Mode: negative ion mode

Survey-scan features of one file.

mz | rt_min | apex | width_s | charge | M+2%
225.893 | 10.46 | 4.1e0 | 2 | - | -
501.127 | 10.47 | 5.6e0 | 4 | - | -
104.935 | 10.47 | 4.1e0 | 5 | - | -
103.923 | 10.48 | 2.2e1 | 4 | - | -
187.853 | 10.48 | 1.6e1 | 9 | - | -
125.933 | 10.49 | 3.7e1 | 18 | - | -
101.938 | 10.49 | 1.6e1 | 6 | - | -
118.929 | 10.49 | 1.5e1 | 11 | - | -
676.366 | 10.49 | 1.5e1 | 12 | - | -
198.871 | 10.49 | 9.1e0 | 5 | - | -
114.939 | 10.49 | 1.9e1 | 7 | - | -
134.990 | 10.49 | 1.4e1 | 21 | - | -
112.987 | 10.49 | 1.0e1 | 14 | - | -
200.861 | 10.50 | 1.3e1 | 4 | - | -
178.981 | 10.50 | 9.5e0 | 6 | - | -
796.555 | 10.52 | 4.1e0 | 4 | - | -
174.873 | 10.53 | 2.1e1 | 8 | - | -
134.903 | 10.54 | 1.9e1 | 6 | - | -
218.864 | 10.54 | 1.0e1 | 3 | - | -
563.316 | 10.54 | 4.1e0 | 8 | - | -
675.364 | 10.55 | 3.3e1 | 7 | - | -
162.987 | 10.55 | 1.6e1 | 13 | - | -
676.379 | 10.55 | 9.1e0 | 7 | - | -
172.866 | 10.56 | 1.5e1 | 4 | - | -
183.018 | 10.56 | 1.4e1 | 19 | - | -
143.991 | 10.56 | 8.1e0 | 5 | - | -
198.871 | 10.59 | 1.1e1 | 4 | - | -
118.999 | 10.60 | 6.1e0 | 4 | - | -
134.989 | 10.60 | 1.5e1 | 9 | - | -
114.941 | 10.61 | 2.2e1 | 5 | - | -
418.973 | 10.61 | 2.0e1 | 6 | - | -
225.900 | 10.62 | 5.1e0 | 6 | - | -
113.925 | 10.62 | 4.1e0 | 7 | - | -
125.929 | 10.63 | 3.1e1 | 6 | - | -
125.934 | 10.65 | 3.0e1 | 4 | - | -
172.870 | 10.65 | 1.6e1 | 5 | - | -
429.810 | 10.65 | 4.1e0 | 5 | - | -
178.982 | 10.65 | 1.9e1 | 4 | - | -
147.896 | 10.65 | 5.1e0 | 5 | - | -
128.930 | 10.66 | 6.1e0 | 3 | - | -
113.925 | 10.66 | 4.1e0 | 7 | - | -
134.898 | 10.67 | 1.9e1 | 12 | - | -
206.976 | 10.69 | 2.5e1 | 8 | - | -
173.877 | 10.69 | 2.0e1 | 4 | - | -
218.877 | 10.70 | 1.1e1 | 6 | - | -
165.913 | 10.70 | 9.1e0 | 5 | - | -
144.927 | 10.73 | 3.9e1 | 36 | - | -
136.896 | 10.73 | 8.1e0 | 5 | - | -
272.795 | 10.74 | 1.3e1 | 3 | - | -
216.857 | 10.75 | 1.2e1 | 6 | - | -
127.876 | 10.76 | 6.1e0 | 7 | - | -
123.903 | 10.76 | 5.1e0 | 3 | - | -
125.877 | 10.78 | 1.1e1 | 9 | - | -
201.864 | 10.78 | 5.8e0 | 6 | - | -
145.931 | 10.79 | 1.9e1 | 12 | - | -
112.992 | 10.79 | 1.1e1 | 6 | - | -
173.877 | 10.80 | 2.0e1 | 4 | - | -
174.874 | 10.80 | 2.0e1 | 7 | - | -
187.854 | 10.81 | 1.3e1 | 2 | - | -
127.935 | 10.81 | 9.9e0 | 5 | - | -
272.791 | 10.82 | 1.4e1 | 10 | - | -
125.871 | 10.83 | 7.7e0 | 3 | - | -
146.944 | 10.84 | 2.2e1 | 10 | - | -
172.865 | 10.84 | 1.3e1 | 3 | - | -
103.925 | 10.84 | 1.3e1 | 7 | - | -
339.201 | 10.84 | 6.1e0 | 3 | - | -
178.981 | 10.85 | 1.3e1 | 6 | - | -
143.991 | 10.85 | 5.1e0 | 5 | - | -
235.921 | 10.85 | 5.1e0 | 5 | - | -
217.868 | 10.86 | 1.7e1 | 4 | - | -
127.878 | 10.86 | 7.1e0 | 5 | - | -
127.929 | 10.87 | 5.1e0 | 5 | - | -
117.932 | 10.87 | 3.9e1 | 35 | - | -
112.990 | 10.87 | 1.3e1 | 5 | - | -
229.023 | 10.87 | 6.1e0 | 5 | - | -
418.982 | 10.88 | 2.6e1 | 5 | - | -
101.938 | 10.88 | 1.6e1 | 7 | - | -
183.015 | 10.88 | 1.3e1 | 3 | - | -
235.921 | 10.88 | 5.1e0 | 5 | - | -
173.881 | 10.89 | 1.7e1 | 5 | - | -
128.931 | 10.89 | 4.1e0 | 4 | - | -
144.925 | 10.91 | 3.9e1 | 3 | - | -
125.885 | 10.92 | 6.1e0 | 4 | - | -
147.895 | 10.93 | 6.1e0 | 6 | - | -
125.932 | 10.93 | 3.9e1 | 16 | - | -
206.976 | 10.93 | 2.6e1 | 16 | - | -
172.873 | 10.94 | 1.8e1 | 6 | - | -
129.933 | 10.94 | 6.9e0 | 4 | - | -
200.862 | 10.95 | 2.0e1 | 5 | - | -
113.927 | 10.96 | 8.1e0 | 4 | - | -
144.927 | 10.97 | 3.5e1 | 5 | - | -
173.872 | 10.98 | 2.0e1 | 6 | - | -
262.865 | 10.98 | 1.3e1 | 8 | - | -
125.877 | 10.99 | 8.5e0 | 3 | - | -
127.938 | 10.99 | 8.2e0 | 5 | - | -
118.993 | 10.99 | 8.1e0 | 10 | - | -
206.979 | 11.00 | 2.2e1 | 7 | - | -
154.943 | 11.00 | 9.1e0 | 3 | - | -
174.872 | 11.01 | 1.9e1 | 4 | - | -
128.937 | 11.01 | 7.1e0 | 3 | - | -
126.934 | 11.02 | 1.1e1 | 4 | - | -
162.990 | 11.03 | 1.4e1 | 4 | - | -
187.988 | 11.03 | 6.1e0 | 7 | - | -
122.895 | 11.03 | 4.1e0 | 6 | - | -
136.897 | 11.05 | 1.2e1 | 5 | - | -
297.159 | 11.05 | 1.2e1 | 5 | - | -
171.884 | 11.05 | 9.1e0 | 5 | - | -
542.748 | 11.07 | 4.1e0 | 4 | - | -
144.927 | 11.08 | 3.9e1 | 10 | - | -
146.939 | 11.09 | 1.8e1 | 7 | - | -
187.855 | 11.10 | 1.4e1 | 4 | - | -
134.992 | 11.11 | 1.4e1 | 6 | - | -
485.280 | 11.11 | 9.1e0 | 8 | - | -
187.980 | 11.11 | 7.1e0 | 4 | - | -
125.932 | 11.12 | 3.0e1 | 5 | - | -
262.866 | 11.12 | 1.2e1 | 2 | - | -
101.940 | 11.13 | 1.9e1 | 6 | - | -
103.922 | 11.13 | 1.7e1 | 18 | - | -
118.933 | 11.13 | 1.2e1 | 5 | - | -
176.856 | 11.14 | 9.1e0 | 5 | - | -
171.937 | 11.14 | 6.4e0 | 6 | - | -
206.973 | 11.16 | 1.9e1 | 5 | - | -
162.983 | 11.16 | 1.5e1 | 7 | - | -
178.982 | 11.16 | 1.5e1 | 7 | - | -
135.903 | 11.16 | 1.0e1 | 10 | - | -
273.791 | 11.16 | 5.1e0 | 5 | - | -
272.792 | 11.17 | 1.5e1 | 4 | - | -
135.897 | 11.17 | 6.1e0 | 5 | - | -
160.922 | 11.18 | 7.1e0 | 5 | - | -
110.952 | 11.18 | 7.1e0 | 3 | - | -
187.988 | 11.18 | 6.1e0 | 5 | - | -
206.979 | 11.20 | 2.9e1 | 8 | - | -
187.855 | 11.20 | 1.4e1 | 10 | - | -
122.894 | 11.20 | 5.1e0 | 5 | - | -
200.857 | 11.21 | 1.5e1 | 8 | - | -
225.901 | 11.22 | 4.1e0 | 5 | - | -
134.996 | 11.23 | 1.1e1 | 4 | - | -
758.573 | 11.25 | 8.1e0 | 4 | - | -
183.017 | 11.26 | 1.3e1 | 3 | - | -
143.992 | 11.26 | 6.1e0 | 3 | - | -
126.935 | 11.26 | 9.1e0 | 3 | - | -
178.979 | 11.27 | 1.3e1 | 4 | - | -
297.163 | 11.27 | 9.2e0 | 3 | - | -
188.866 | 11.27 | 7.1e0 | 5 | - | -
127.875 | 11.27 | 6.1e0 | 9 | - | -
103.924 | 11.28 | 1.3e1 | 5 | - | -
112.987 | 11.28 | 1.2e1 | 10 | - | -
172.868 | 11.29 | 1.7e1 | 9 | - | -
162.987 | 11.29 | 1.3e1 | 5 | - | -
113.927 | 11.29 | 1.1e1 | 4 | - | -
173.873 | 11.31 | 2.4e1 | 10 | - | -
200.860 | 11.31 | 1.7e1 | 7 | - | -
134.897 | 11.31 | 1.7e1 | 5 | - | -
216.858 | 11.31 | 1.0e1 | 5 | - | -
134.901 | 11.31 | 1.7e1 | 5 | - | -
118.932 | 11.31 | 1.7e1 | 3 | - | -
174.876 | 11.31 | 1.5e1 | 4 | - | -
127.933 | 11.31 | 6.0e0 | 5 | - | -
145.932 | 11.32 | 2.5e1 | 11 | - | -
564.340 | 11.33 | 1.1e1 | 4 | - | -
117.931 | 11.34 | 4.1e1 | 21 | - | -
199.860 | 11.34 | 2.1e1 | 10 | - | -
265.158 | 11.34 | 2.0e1 | 4 | - | -
103.922 | 11.34 | 1.6e1 | 13 | - | -
126.937 | 11.34 | 1.1e1 | 3 | - | -
136.900 | 11.34 | 5.8e0 | 4 | - | -
125.932 | 11.35 | 4.7e1 | 20 | - | -
146.944 | 11.36 | 2.6e1 | 15 | - | -
112.992 | 11.36 | 1.3e1 | 5 | - | -
332.797 | 11.36 | 6.1e0 | 3 | - | -
123.905 | 11.36 | 5.1e0 | 8 | - | -
134.990 | 11.37 | 1.6e1 | 6 | - | -
187.986 | 11.37 | 6.1e0 | 6 | - | -
126.932 | 11.37 | 9.0e0 | 3 | - | -
187.851 | 11.38 | 1.4e1 | 4 | - | -
127.928 | 11.38 | 6.1e0 | 4 | - | -
110.949 | 11.41 | 6.1e0 | 2 | - | -
785.564 | 11.41 | 4.1e0 | 4 | - | -
505.257 | 11.42 | 4.4e1 | 5 | - | -
190.931 | 11.42 | 1.7e1 | 4 | - | -
190.866 | 11.42 | 4.6e0 | 3 | - | -
144.926 | 11.43 | 4.8e1 | 52 | - | -
199.853 | 11.44 | 2.3e1 | 3 | - | -
564.338 | 11.44 | 9.1e0 | 6 | - | -
137.012 | 11.45 | 3.6e1 | 55 | - | -
297.156 | 11.45 | 2.3e1 | 7 | - | -
206.980 | 11.45 | 2.2e1 | 4 | - | -
113.928 | 11.45 | 8.1e0 | 8 | - | -
174.871 | 11.46 | 2.2e1 | 3 | - | -
134.898 | 11.46 | 2.0e1 | 7 | - | -
187.854 | 11.47 | 9.1e0 | 5 | - | -
104.931 | 11.47 | 5.1e0 | 7 | - | -
505.263 | 11.48 | 5.4e1 | 20 | - | -
136.900 | 11.48 | 9.8e0 | 4 | - | -
317.789 | 11.48 | 6.1e0 | 6 | - | -
265.153 | 11.48 | 3.6e1 | 13 | - | -
127.873 | 11.49 | 6.1e0 | 7 | - | -
130.937 | 11.49 | 4.1e0 | 5 | - | -
171.874 | 11.50 | 9.7e0 | 5 | - | -
176.863 | 11.50 | 8.1e0 | 5 | - | -
